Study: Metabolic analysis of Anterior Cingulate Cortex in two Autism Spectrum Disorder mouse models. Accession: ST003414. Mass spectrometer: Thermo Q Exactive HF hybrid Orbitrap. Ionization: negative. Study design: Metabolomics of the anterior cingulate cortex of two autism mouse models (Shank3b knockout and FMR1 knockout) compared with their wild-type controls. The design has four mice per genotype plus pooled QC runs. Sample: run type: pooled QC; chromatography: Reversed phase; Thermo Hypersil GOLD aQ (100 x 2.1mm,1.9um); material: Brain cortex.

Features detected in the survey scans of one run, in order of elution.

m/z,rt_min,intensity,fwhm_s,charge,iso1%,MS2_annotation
160.9360,16.28,1.7e6,2,-,-,
337.3121,16.32,4.0e6,6,1,23,
160.9361,16.32,1.9e6,2,-,-,
116.9289,16.34,1.7e6,2,-,-,
116.9214,16.35,1.3e6,25,-,-,
160.9361,16.38,2.4e6,5,-,-,
130.9447,16.38,1.2e6,10,-,-,
123.0125,16.47,2.0e6,2,-,-,C3H7O3S-
160.9361,16.50,2.4e6,5,-,-,
123.0124,16.57,1.7e6,1,-,-,C3H7O3S-
131.0141,16.79,1.2e6,4,-,-,
205.0873,16.89,2.9e6,10,1,4,
204.0909,16.89,2.0e6,11,-,-,
131.0144,16.94,2.0e6,2,-,-,
131.0144,16.97,2.1e6,1,-,-,
